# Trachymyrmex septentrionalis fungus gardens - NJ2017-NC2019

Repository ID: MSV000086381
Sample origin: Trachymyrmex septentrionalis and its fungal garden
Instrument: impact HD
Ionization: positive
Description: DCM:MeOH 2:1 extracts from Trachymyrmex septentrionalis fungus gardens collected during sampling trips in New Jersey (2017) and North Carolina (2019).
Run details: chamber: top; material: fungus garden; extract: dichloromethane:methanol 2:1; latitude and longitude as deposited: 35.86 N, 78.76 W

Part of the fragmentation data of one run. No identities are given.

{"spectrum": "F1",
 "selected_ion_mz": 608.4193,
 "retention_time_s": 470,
 "mz": [124.0609,163.0894,165.0689,181.1033,296.3277,319.1338,331.1779,352.3902,437.1851,439.2004,495.2621,496.2628,551.3241,552.3296,565.3715,566.3840,605.3692,605.4701,606.3871,606.4526,606.5873,608.4210],
 "relInt": [96,113,258,113,109,142,167,144,134,308,1125,318,531,151,240,107,144,581,164,318,135,10000]}

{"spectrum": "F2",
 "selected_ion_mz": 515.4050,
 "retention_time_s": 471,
 "mz": [123.0922,179.0581,228.2162,253.0886,256.2513,274.2621,283.2507,284.2519,473.3730,483.3777,484.3824,485.3803,494.4907,501.3881,512.2931,512.3960,512.5032,513.3232,513.3894,513.4257,513.5068,515.4048],
 "relInt": [182,125,134,130,1027,226,940,304,165,5986,2477,289,150,177,187,190,329,142,322,476,514,10000]}

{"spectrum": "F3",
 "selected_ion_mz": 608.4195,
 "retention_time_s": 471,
 "mz": [137.0293,293.1953,296.3199,297.3199,299.0672,311.2834,352.3864,365.1466,411.3589,495.2668,496.2704,547.2651,565.3768,590.6589,591.2373,591.2703,605.3877,605.4624,605.5681,606.4743,606.5452,608.4201],
 "relInt": [119,116,617,151,153,111,511,110,127,364,150,153,259,136,108,114,213,519,117,273,122,10000]}

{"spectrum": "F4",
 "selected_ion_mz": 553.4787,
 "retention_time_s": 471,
 "mz": [177.0670,223.0519,264.2542,282.2654,283.2512,296.3169,298.3338,299.0494,311.2808,385.2963,483.3757,515.4039,516.4036,550.3785,550.5543,550.6296,551.2802,551.3542,551.3844,551.4750,551.6321,553.4783],
 "relInt": [85,111,339,110,104,94,91,113,112,89,142,327,123,175,82,1428,136,122,118,127,826,10000]}

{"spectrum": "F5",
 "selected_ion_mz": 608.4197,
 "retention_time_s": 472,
 "mz": [149.0740,149.1060,153.0740,195.0803,271.1134,283.2549,296.3223,329.1577,352.3824,411.3567,437.1959,545.4410,547.2304,565.3762,590.6583,605.4249,605.4634,605.5007,606.4814,608.4204],
 "relInt": [72,80,75,83,64,90,204,90,327,83,76,68,107,126,126,225,218,240,159,10000]}

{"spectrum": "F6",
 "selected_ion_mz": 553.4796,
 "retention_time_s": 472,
 "mz": [95.0577,109.0753,133.0600,237.1332,251.1130,268.2879,283.2548,284.9992,296.3182,351.2058,355.0596,483.3793,515.4076,534.5536,536.4497,550.6252,551.3241,551.3566,551.5249,551.6313,553.4779],
 "relInt": [117,131,116,91,118,139,169,97,193,93,109,236,385,109,91,1833,155,186,131,838,10000]}

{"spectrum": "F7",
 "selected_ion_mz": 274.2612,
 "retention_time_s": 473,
 "mz": [102.0611,106.0593,230.2345,254.2298,256.2516,257.2576,274.2621],
 "relInt": [602,1282,468,1133,1912,949,10000]}

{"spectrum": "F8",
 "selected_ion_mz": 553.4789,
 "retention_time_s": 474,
 "mz": [179.0852,181.0634,225.0310,251.1132,283.2520,295.1409,296.3186,299.0479,311.2840,355.0579,495.4473,515.4038,536.5101,550.3816,550.5455,550.6261,551.3354,551.3978,551.4437,551.4978,551.6309,553.4789],
 "relInt": [190,164,184,146,477,181,211,223,259,201,136,166,176,195,219,3149,160,140,255,164,1322,10000]}

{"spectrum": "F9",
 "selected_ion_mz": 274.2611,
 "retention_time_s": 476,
 "mz": [88.0457,102.0645,106.0582,230.2312,254.2345,256.2495,274.2602],
 "relInt": [484,459,784,707,1237,1555,10000]}

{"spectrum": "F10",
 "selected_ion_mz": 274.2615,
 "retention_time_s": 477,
 "mz": [70.0318,88.0463,105.0413,106.0569,230.2358,254.2314,255.2297,256.2494,257.2536,274.2630],
 "relInt": [539,886,872,453,859,1578,586,2117,546,10000]}

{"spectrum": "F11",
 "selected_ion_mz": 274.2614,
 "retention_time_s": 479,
 "mz": [88.0460,102.0630,106.0592,254.2373,256.2496,257.2529,272.2407,274.2614],
 "relInt": [1537,649,1087,921,2107,762,517,10000]}

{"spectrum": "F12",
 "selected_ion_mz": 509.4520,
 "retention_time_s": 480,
 "mz": [95.0579,97.0741,142.0972,251.1096,254.2350,256.2487,283.2488,284.2584,307.1431,341.2517,352.3818,492.5107,493.5100,506.4015,506.4694,507.2473,507.2930,507.3197,507.3736,507.4163,507.4911,509.4515],
 "relInt": [249,294,256,330,466,1440,981,266,337,305,235,1157,305,270,585,417,266,435,305,449,245,10000]}

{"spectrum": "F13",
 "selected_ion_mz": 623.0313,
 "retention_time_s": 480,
 "mz": [287.9375,289.9307,291.9255,329.9488,331.9442,351.9543,373.9572,391.9697,393.9641,395.9594,413.9719,415.9659,455.9821,457.9792,475.9902,477.9849,478.9786,540.0051,541.0077,558.0169,620.7071,623.0319],
 "relInt": [487,558,491,486,1231,796,522,455,2431,666,1515,1022,1996,777,2376,3830,448,9894,902,3011,478,10000]}

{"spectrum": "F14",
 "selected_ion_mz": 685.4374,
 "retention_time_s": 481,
 "mz": [109.0370,262.2511,280.2520,316.2654,341.2962,643.3889,664.6245,665.6272,682.5424,682.6260,683.5290,683.6192,685.4388],
 "relInt": [457,546,1210,754,505,802,1224,1141,878,560,775,677,10000]}

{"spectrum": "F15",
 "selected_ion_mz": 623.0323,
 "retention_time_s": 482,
 "mz": [125.9668,269.9241,289.9317,290.9164,329.9448,331.9436,351.9525,353.9469,393.9646,395.9582,413.9704,415.9681,435.9749,455.9830,457.9798,475.9899,477.9858,540.0036,541.0105,558.0151,559.0165,623.0321],
 "relInt": [492,417,706,411,406,1075,794,689,2272,508,1397,1298,390,1766,426,1790,3479,10000,1052,3738,426,9454]}

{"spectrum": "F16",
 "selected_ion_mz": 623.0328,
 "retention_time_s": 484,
 "mz": [287.9358,289.9319,291.9296,331.9435,351.9525,353.9474,393.9648,413.9718,415.9650,455.9834,457.9808,475.9908,477.9856,540.0034,541.0087,558.0153,620.7023,623.0316],
 "relInt": [537,772,509,651,645,466,2444,1046,908,1772,779,1778,4375,9488,964,3325,445,10000]}

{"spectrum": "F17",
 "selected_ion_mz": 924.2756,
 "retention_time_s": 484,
 "mz": [149.0217,223.0474,225.0309,284.9987,299.0522,300.0529,341.0104,355.0621,356.0627,357.0595,359.0214,360.0186,361.0178,371.0943,372.0933,373.0833,429.0845,430.0840,431.0841,445.1189,594.2775,920.5668],
 "relInt": [818,2661,746,1632,3252,959,982,10000,3179,2223,3809,1506,717,4597,1327,1252,3418,2168,875,1238,835,734]}

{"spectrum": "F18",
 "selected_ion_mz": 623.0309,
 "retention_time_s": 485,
 "mz": [289.9301,331.9428,332.9276,333.9402,351.9522,393.9624,395.9606,413.9706,415.9663,455.9835,457.9773,475.9912,477.9860,540.0030,541.0054,558.0121,559.0188,620.7104,623.0318],
 "relInt": [684,1069,404,404,723,1811,436,1315,1390,2051,849,1918,3333,8429,912,3303,439,411,10000]}

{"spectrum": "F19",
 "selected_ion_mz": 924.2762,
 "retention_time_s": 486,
 "mz": [223.0481,281.0377,284.9971,299.0500,300.0515,301.0536,341.0097,355.0623,356.0616,357.0634,359.0214,360.0198,371.0925,372.0888,373.0868,429.0822,430.0833,431.0826,445.1155,593.2406,594.2857,920.5587],
 "relInt": [1726,1126,2209,4436,969,726,1026,10000,3086,2159,3789,1603,5063,1442,1299,3474,1492,711,1545,838,703,892]}

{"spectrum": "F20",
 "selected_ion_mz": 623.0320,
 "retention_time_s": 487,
 "mz": [204.9564,287.9339,289.9313,329.9449,331.9435,349.9532,351.9502,373.9591,393.9629,413.9716,415.9655,455.9857,457.9785,475.9893,477.9871,478.9854,540.0058,541.0052,558.0132,559.0179,620.7066,623.0319],
 "relInt": [403,392,826,386,1025,391,899,609,2415,1261,1640,1166,753,2269,3102,476,9140,1304,2559,400,694,10000]}

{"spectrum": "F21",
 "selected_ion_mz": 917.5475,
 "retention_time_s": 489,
 "mz": [474.2033,475.2073,505.2141,506.2294,519.2409,534.2242,535.2330,561.2388,562.2541,589.2414,590.2538,591.2635,592.2581,593.2750,594.2798,607.2552,620.2680,621.2648,899.5340,900.5451,901.5482,917.5457],
 "relInt": [1907,1119,873,1022,953,4497,981,896,1158,3557,1278,1158,930,1901,1085,1153,3972,2625,2220,2517,1924,10000]}

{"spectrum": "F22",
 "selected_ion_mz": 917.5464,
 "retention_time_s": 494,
 "mz": [474.2012,487.2079,506.2313,529.2220,530.2219,531.2309,533.2247,534.2269,589.2459,590.2479,591.2545,593.2752,620.2641,621.2623,675.2839,676.2853,677.2924,899.5408,900.5374,901.5486,914.7482,917.5419],
 "relInt": [1063,1149,760,2305,995,892,1212,2693,10000,3357,1315,1098,2184,875,3157,1149,1098,1086,1544,1636,1332,5078]}

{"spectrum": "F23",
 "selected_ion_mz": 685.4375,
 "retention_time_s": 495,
 "mz": [683.5562,685.4374],
 "relInt": [54,10000]}

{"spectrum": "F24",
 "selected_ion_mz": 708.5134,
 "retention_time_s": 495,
 "mz": [383.1273,439.1980,440.2033,495.2636,496.2639,497.2708,551.3280,552.3320,553.3318,607.3903,608.3969,609.3932,663.4532,664.4583,665.4592,669.4265,671.4011,671.4356,705.4598,705.5663,706.5230,706.5642],
 "relInt": [488,1054,385,9551,2443,461,9316,4800,1078,10000,4526,1156,8394,3623,907,229,232,249,484,801,263,508]}

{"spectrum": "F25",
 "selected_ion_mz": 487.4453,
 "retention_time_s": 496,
 "mz": [209.0607,228.2118,256.2523,283.2465,484.4719,485.2923,485.4005,485.4728,487.4443],
 "relInt": [676,580,759,1221,966,580,835,759,10000]}

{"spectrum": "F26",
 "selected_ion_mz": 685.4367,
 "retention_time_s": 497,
 "mz": [685.4368],
 "relInt": [10000]}

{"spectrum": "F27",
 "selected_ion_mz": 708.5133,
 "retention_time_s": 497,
 "mz": [383.1326,439.1990,440.2001,495.2627,496.2664,497.2752,551.3275,552.3294,553.3338,607.3902,608.3934,609.3975,663.4531,664.4590,665.4606],
 "relInt": [205,1804,430,8511,2720,528,10000,3765,575,8999,3972,880,6519,3074,828]}

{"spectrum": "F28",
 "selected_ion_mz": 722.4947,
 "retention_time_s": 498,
 "mz": [439.1988,495.2636,496.2655,551.3265,552.3295,607.3905,608.3935,663.4539,664.4573,685.4371,686.4404],
 "relInt": [291,1525,506,1617,624,1434,636,798,461,10000,2896]}

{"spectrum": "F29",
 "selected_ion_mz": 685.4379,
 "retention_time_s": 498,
 "mz": [685.4376],
 "relInt": [10000]}

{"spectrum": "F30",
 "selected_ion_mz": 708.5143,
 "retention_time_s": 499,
 "mz": [439.1989,440.2015,495.2635,496.2668,497.2716,551.3276,552.3305,553.3351,607.3908,608.3947,609.3953,663.4547,664.4579,665.4621,708.5129],
 "relInt": [1709,462,8545,2627,490,10000,3691,778,9268,4097,825,6821,3574,754,215]}

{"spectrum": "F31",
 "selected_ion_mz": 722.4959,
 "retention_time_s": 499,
 "mz": [439.1994,495.2632,496.2663,551.3266,552.3303,607.3912,608.3937,663.4550,664.4579,685.4370,686.4404],
 "relInt": [281,1689,533,1741,693,1448,664,1006,498,10000,2922]}

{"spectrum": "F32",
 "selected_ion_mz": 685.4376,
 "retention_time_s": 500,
 "mz": [685.4373],
 "relInt": [10000]}

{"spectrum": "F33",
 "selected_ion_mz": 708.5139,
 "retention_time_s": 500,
 "mz": [439.1990,440.2016,495.2626,496.2665,497.2697,551.3273,552.3307,553.3342,607.3909,608.3951,609.3958,663.4547,664.4592,665.4619],
 "relInt": [1375,324,8252,2666,651,10000,3875,850,9062,3804,700,6523,3386,739]}

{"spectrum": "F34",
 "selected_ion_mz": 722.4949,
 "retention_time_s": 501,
 "mz": [439.1985,495.2633,496.2670,551.3277,552.3298,607.3914,608.3945,663.4545,664.4584,685.4377,686.4414],
 "relInt": [341,1749,587,1871,707,1526,669,984,497,10000,3057]}

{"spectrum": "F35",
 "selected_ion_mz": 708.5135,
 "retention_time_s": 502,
 "mz": [383.1335,439.1983,440.2030,495.2626,496.2660,497.2694,551.3275,552.3297,553.3340,607.3907,608.3947,609.3978,663.4536,664.4579,665.4601],
 "relInt": [226,1566,447,8838,2803,491,10000,3311,770,9302,3821,909,6768,3586,905]}

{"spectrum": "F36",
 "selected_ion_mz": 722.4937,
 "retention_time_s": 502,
 "mz": [439.1979,495.2623,496.2666,551.3272,552.3301,607.3906,608.3937,663.4537,664.4579,685.4372,686.4407],
 "relInt": [378,1825,533,1895,747,1433,668,1064,509,10000,3010]}

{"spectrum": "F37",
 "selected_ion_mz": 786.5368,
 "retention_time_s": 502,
 "mz": [122.0706,123.0667,124.0613,125.0617,439.1993,495.2625,496.2658,551.3271,552.3325,553.3379,607.3895,608.3949,609.3981,663.4539,664.4575,665.4571],
 "relInt": [211,276,10000,1151,435,2505,770,3481,1111,228,3247,1250,318,2080,1080,288]}

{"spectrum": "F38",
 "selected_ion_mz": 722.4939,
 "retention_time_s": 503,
 "mz": [439.1990,495.2631,496.2660,551.3273,552.3309,607.3911,608.3940,663.4546,664.4574,685.4372,686.4407],
 "relInt": [457,2146,650,2150,756,1633,737,984,503,10000,3079]}

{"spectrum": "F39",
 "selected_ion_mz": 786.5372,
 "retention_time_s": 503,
 "mz": [122.0705,123.0660,124.0613,125.0611,439.1975,495.2635,496.2660,551.3271,552.3300,553.3337,607.3908,608.3948,609.3942,663.4537,664.4591,665.4625],
 "relInt": [244,288,10000,826,405,2627,799,3530,1172,323,3494,1301,285,2491,1179,346]}

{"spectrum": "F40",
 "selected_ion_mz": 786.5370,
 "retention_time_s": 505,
 "mz": [123.0663,124.0614,125.0629,439.1971,495.2622,496.2654,551.3268,552.3304,553.3337,607.3912,608.3932,609.3990,663.4534,664.4593,665.4592],
 "relInt": [306,10000,894,545,2732,785,3384,1116,202,3052,1353,321,2460,1161,275]}

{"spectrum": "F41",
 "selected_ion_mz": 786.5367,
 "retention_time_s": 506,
 "mz": [122.0713,123.0664,124.0613,125.0625,439.1985,495.2635,496.2663,497.2726,551.3273,552.3303,553.3305,607.3903,608.3948,609.3990,663.4543,664.4575,665.4600],
 "relInt": [245,321,10000,807,368,2717,949,206,3052,1262,220,3296,1266,306,2289,1238,247]}

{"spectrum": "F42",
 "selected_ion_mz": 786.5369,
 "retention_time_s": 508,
 "mz": [123.0665,124.0613,125.0626,439.1995,495.2628,496.2673,551.3264,552.3313,553.3336,607.3902,608.3947,609.3963,663.4543,664.4575,665.4603],
 "relInt": [245,10000,778,427,3044,851,3159,1309,255,3040,1436,279,2585,1202,278]}

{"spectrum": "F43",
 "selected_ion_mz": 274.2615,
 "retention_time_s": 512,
 "mz": [88.0452,106.0587,212.2236,254.2317,256.2500,274.2623],
 "relInt": [815,854,483,1251,2729,10000]}

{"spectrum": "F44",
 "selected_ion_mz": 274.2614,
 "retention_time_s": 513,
 "mz": [88.0456,100.0469,106.0591,212.2169,254.2307,256.2485,257.2529,272.2473,274.2612],
 "relInt": [864,435,498,662,1268,921,606,517,10000]}

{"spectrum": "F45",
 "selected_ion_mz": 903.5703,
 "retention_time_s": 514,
 "mz": [473.2267,487.2466,515.2426,516.2479,520.2418,548.2716,575.2628,576.2710,593.2828,606.2762,660.3016,661.3000,662.3070,663.3001,675.3179,885.5561,886.5676,887.5594,899.5444,900.5389,901.5509,903.5686],
 "relInt": [890,737,1526,1667,1661,766,7397,2539,1226,1084,1938,7358,4744,725,1473,1963,2216,901,778,1479,2981,10000]}

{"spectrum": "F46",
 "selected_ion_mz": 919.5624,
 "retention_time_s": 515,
 "mz": [491.2454,503.2364,506.2617,518.2300,535.2300,536.2402,563.2665,564.2671,578.2867,579.2968,591.2589,592.2637,604.2692,609.2705,622.2784,623.2858,651.2822,901.5549,902.5533,903.5630,917.5526,919.5656],
 "relInt": [720,595,1450,772,866,1066,1609,727,3269,840,1654,1247,836,821,3330,1126,757,2527,2128,1164,840,10000]}

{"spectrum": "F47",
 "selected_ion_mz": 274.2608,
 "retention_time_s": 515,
 "mz": [88.0446,106.0591,212.2208,230.2315,254.2321,256.2466,257.2514,274.2609],
 "relInt": [1373,1131,445,568,484,1897,422,10000]}

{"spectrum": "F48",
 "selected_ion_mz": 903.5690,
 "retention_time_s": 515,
 "mz": [515.2430,516.2412,519.2410,520.2445,531.2343,547.2747,548.2817,575.2663,576.2651,591.2574,593.2769,606.2877,660.2967,661.3011,662.3047,885.5547,886.5588,887.5627,899.5338,900.5380,901.5486,903.5665],
 "relInt": [1965,812,1265,2273,750,1022,627,4331,1820,642,1396,1903,642,7422,3096,1952,1965,974,1149,2253,2651,10000]}

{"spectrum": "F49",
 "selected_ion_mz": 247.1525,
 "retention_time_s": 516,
 "mz": [66.0018,83.0304,107.0338,124.0613,148.0634,165.0932],
 "relInt": [211,413,1028,10000,1997,1077]}

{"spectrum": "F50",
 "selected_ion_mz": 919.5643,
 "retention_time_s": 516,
 "mz": [477.2607,491.2446,506.2653,518.2253,535.2377,536.2368,563.2617,564.2691,578.2869,579.2879,591.2607,592.2656,604.2687,622.2798,623.2831,651.2879,677.2969,901.5529,902.5684,903.5643,917.5488,919.5642],
 "relInt": [966,730,1222,730,809,1177,1212,854,3875,1359,2888,928,1039,2896,1339,789,832,2067,1582,918,763,10000]}

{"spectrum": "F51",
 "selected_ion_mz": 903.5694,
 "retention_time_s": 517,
 "mz": [515.2400,519.2370,520.2405,521.2501,548.2747,575.2661,576.2724,591.2542,593.2754,594.2812,606.2853,635.2998,660.2975,661.3004,662.3074,885.5565,886.5637,887.5775,899.5522,900.5416,901.5483,903.5705],
 "relInt": [1505,1456,3496,1345,1868,4531,1462,1025,1051,971,2209,934,1494,4829,2433,1948,2390,1179,859,2632,3123,10000]}

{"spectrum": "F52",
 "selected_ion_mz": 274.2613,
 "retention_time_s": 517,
 "mz": [88.0456,106.0572,212.2167,230.1271,230.2341,254.2325,256.2501,257.2485,272.2421,274.2607],
 "relInt": [737,1438,999,468,524,1459,3201,503,482,10000]}

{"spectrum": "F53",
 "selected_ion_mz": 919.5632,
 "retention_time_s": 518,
 "mz": [477.2615,491.2443,506.2639,518.2319,519.2704,535.2336,535.2689,536.2385,563.2609,564.2663,578.2889,579.2904,591.2606,592.2615,604.2682,622.2784,623.2859,651.2805,677.2944,901.5537,902.5596,919.5641],
 "relInt": [1477,1120,1541,1166,848,1124,1227,1163,2185,999,4268,2251,4568,2402,1433,3318,1287,1088,1321,2993,2581,10000]}

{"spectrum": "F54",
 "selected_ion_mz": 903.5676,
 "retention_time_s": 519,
 "mz": [460.2243,492.2522,515.2421,519.2362,520.2443,521.2466,522.2498,548.2789,575.2638,576.2695,591.2573,593.2716,606.2835,607.2873,635.2836,661.3033,662.3047,885.5557,886.5646,887.5698,901.5477,903.5690],
 "relInt": [1155,1030,1160,1925,4966,1764,599,859,2537,1974,602,983,4458,1426,624,3254,1135,1718,2578,1255,1423,10000]}

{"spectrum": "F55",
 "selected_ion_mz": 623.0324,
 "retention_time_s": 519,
 "mz": [289.9297,291.9301,311.9340,329.9476,331.9423,351.9489,353.9459,373.9678,393.9692,413.9714,415.9689,455.9820,457.9821,475.9910,477.9843,478.9875,540.0051,541.0089,558.0150,620.7025,623.0305],
 "relInt": [697,443,512,424,1055,829,480,465,1774,1642,1152,1909,600,2433,3661,568,9255,788,3340,505,10000]}

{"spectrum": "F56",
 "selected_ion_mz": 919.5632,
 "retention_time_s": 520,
 "mz": [477.2584,491.2435,506.2624,531.2368,535.2369,536.2415,559.2321,563.2660,564.2631,578.2883,579.2913,591.2603,592.2595,593.2703,604.2662,609.2698,622.2805,623.2802,677.2970,901.5534,902.5526,919.5628],
 "relInt": [1160,686,1064,868,897,842,649,1638,735,3140,1144,4583,1727,726,999,537,2671,1169,1802,2101,1758,10000]}

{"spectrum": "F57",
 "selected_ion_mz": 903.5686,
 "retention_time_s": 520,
 "mz": [460.2220,492.2478,505.2187,515.2407,519.2353,520.2448,521.2494,548.2763,549.2791,575.2664,576.2678,593.2775,606.2834,607.2863,635.2841,661.3077,662.3073,885.5608,886.5632,887.5652,901.5472,903.5697],
 "relInt": [1348,1757,630,822,1790,5566,1910,1218,614,2300,756,848,5474,2517,840,934,573,2028,2413,1436,848,10000]}

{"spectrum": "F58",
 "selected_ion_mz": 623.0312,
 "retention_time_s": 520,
 "mz": [245.9218,287.9364,289.9335,291.9267,331.9457,351.9518,393.9630,395.9581,411.9730,413.9748,415.9677,455.9827,457.9791,475.9891,477.9847,478.9780,540.0043,541.0034,558.0161,559.0211,620.7075,623.0320],
 "relInt": [506,518,522,503,749,1094,1758,409,440,691,1561,1576,673,2295,3442,476,9058,1264,3160,433,767,10000]}

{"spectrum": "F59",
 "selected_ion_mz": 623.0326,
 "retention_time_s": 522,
 "mz": [125.9676,287.9361,289.9320,331.9427,349.9605,351.9480,353.9472,393.9628,413.9737,415.9669,433.9768,455.9839,457.9837,475.9886,477.9865,540.0043,541.0073,558.0161,620.7079,621.4035,623.0314],
 "relInt": [490,471,650,1028,493,1064,399,1218,858,1578,450,2258,438,1450,4492,10000,783,2455,680,490,9382]}

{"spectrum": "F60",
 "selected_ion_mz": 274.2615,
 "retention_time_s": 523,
 "mz": [70.0327,88.0442,100.0447,102.0637,106.0582,123.0534,212.2232,230.1223,254.2341,255.2371,256.2509,272.2494,274.2611],
 "relInt": [400,1274,462,710,998,417,485,817,1307,671,2029,395,10000]}

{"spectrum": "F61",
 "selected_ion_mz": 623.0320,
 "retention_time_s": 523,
 "mz": [245.9224,289.9284,292.9150,331.9429,351.9515,353.9488,373.9539,391.9706,393.9669,411.9695,413.9743,415.9669,455.9804,457.9847,475.9901,477.9861,540.0039,541.0133,558.0162,620.5379,620.7130,623.0329],
 "relInt": [474,868,446,1153,827,947,477,429,2168,446,1455,1685,2065,669,2110,4549,9277,1043,2954,439,518,10000]}

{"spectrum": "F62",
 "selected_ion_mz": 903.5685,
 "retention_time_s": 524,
 "mz": [460.2221,461.2240,492.2503,493.2503,505.2226,515.2425,519.2370,520.2449,521.2472,548.2772,575.2639,576.2690,593.2762,606.2835,607.2854,608.2913,635.2855,661.3043,885.5588,886.5665,887.5667,903.5681],
 "relInt": [1592,812,2064,717,635,718,2203,7788,2430,1411,1871,621,1211,5796,2335,659,1237,1219,1510,2625,1301,10000]}

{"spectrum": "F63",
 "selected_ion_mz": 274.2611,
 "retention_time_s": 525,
 "mz": [88.0452,100.0478,106.0602,212.2200,230.2301,254.2332,256.2495,274.2611],
 "relInt": [2008,420,1085,602,439,803,2352,10000]}
